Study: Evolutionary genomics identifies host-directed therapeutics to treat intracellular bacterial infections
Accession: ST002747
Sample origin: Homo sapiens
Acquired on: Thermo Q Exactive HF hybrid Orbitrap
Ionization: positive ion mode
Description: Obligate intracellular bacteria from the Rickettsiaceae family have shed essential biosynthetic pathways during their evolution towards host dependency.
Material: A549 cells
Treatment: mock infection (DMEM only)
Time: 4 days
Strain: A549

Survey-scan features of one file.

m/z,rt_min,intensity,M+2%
1030.8051,8.49,8.4e5,24
692.7029,8.50,1.5e6,-
699.5959,8.53,2.4e6,13
832.7155,8.53,1.2e6,17
800.7166,8.54,1.8e6,16
786.7008,8.54,1.7e6,19
721.5784,8.54,1.0e6,14
980.2790,8.54,1.1e6,79
814.6688,8.61,1.0e6,15
652.6617,8.66,1.4e6,13
709.7544,8.71,8.0e5,15
622.6502,8.72,2.5e6,-
812.6553,8.72,2.0e6,-
874.7263,8.75,7.2e6,16
664.6605,8.75,7.2e6,9
926.7576,8.75,3.2e6,22
686.6425,8.75,3.1e6,13
646.6499,8.75,2.2e6,-
751.7648,8.75,1.3e6,18
694.6711,8.75,1.2e6,14
1336.9289,8.75,1.1e6,36
722.7138,8.75,1.0e6,9
716.6530,8.75,7.8e5,-
765.7809,8.76,1.4e6,14
1362.9449,8.78,4.5e6,37
648.6654,8.78,1.5e6,11
1367.8993,8.79,1.7e6,39
922.7237,8.79,1.3e6,-
967.8211,8.82,8.8e5,-
838.6923,8.87,8.7e5,-
1388.9602,8.88,3.8e6,40
1393.9146,8.88,1.4e6,39
701.6058,8.88,1.4e6,13
696.6503,8.89,1.9e6,13
722.6660,8.91,6.0e6,14
806.7596,8.92,8.4e5,18
727.6211,8.93,3.4e6,14
748.6817,8.93,2.1e6,25
753.6368,8.94,1.1e6,17
865.7115,8.94,7.9e5,-
858.6942,8.95,2.3e6,17
864.7082,8.97,1.2e6,-
1414.9751,8.97,2.3e6,-
662.6812,8.97,2.0e6,13
884.7446,8.97,1.8e6,-
1054.2972,8.97,9.7e5,97
1419.9299,8.97,9.1e5,42
694.7188,9.00,1.4e6,10
723.7705,9.00,5.7e6,14
737.7861,9.00,5.0e6,14
658.6478,9.00,2.4e6,-
1376.9606,9.03,7.2e5,-
678.6763,9.03,7.1e6,11
700.6582,9.03,3.3e6,13
660.6659,9.03,1.8e6,-
779.7967,9.03,1.3e6,-
765.7802,9.04,1.0e6,20
886.7610,9.05,1.1e6,-
860.7456,9.08,8.4e5,-
882.7338,9.11,6.9e6,-
769.6319,9.14,1.3e6,-
738.6609,9.17,2.1e6,12
848.7700,9.17,2.0e6,24
842.7010,9.17,9.1e5,-
1369.9144,9.18,2.5e6,41
1428.9893,9.18,8.5e5,-
1347.9335,9.18,1.8e6,40
1417.9084,9.18,1.1e6,-
1338.9451,9.18,1.0e6,35
820.7374,9.18,9.0e5,-
814.6916,9.19,1.3e6,-
1440.9898,9.20,5.0e6,-
890.7234,9.20,1.8e6,-
805.7052,9.20,1.2e6,-
793.7060,9.20,1.0e6,-
736.6813,9.20,9.7e5,-
890.7802,9.20,7.9e5,-
1445.9388,9.20,7.3e5,-
966.7547,9.21,4.6e6,26
834.7548,9.21,2.4e6,21
547.4722,9.21,1.9e6,-
1476.0705,9.21,7.9e5,-
1373.9485,9.22,7.5e6,38
1475.0683,9.23,9.1e5,-
918.8097,9.24,7.3e5,-
874.7863,9.24,2.6e6,-
954.7885,9.24,1.9e6,-
575.5035,9.24,1.9e6,-
760.5849,9.24,1.3e6,-
992.7680,9.24,7.2e5,-
861.7741,9.25,1.9e6,-
866.7793,9.25,7.6e5,32
846.7539,9.26,1.2e6,-
955.7933,9.27,9.9e5,-
902.7573,9.27,6.6e6,17
1467.0056,9.27,3.0e6,-
860.7710,9.27,2.8e6,-
548.5037,9.27,2.1e6,-
650.6809,9.27,1.9e6,-
916.7392,9.27,1.7e6,-
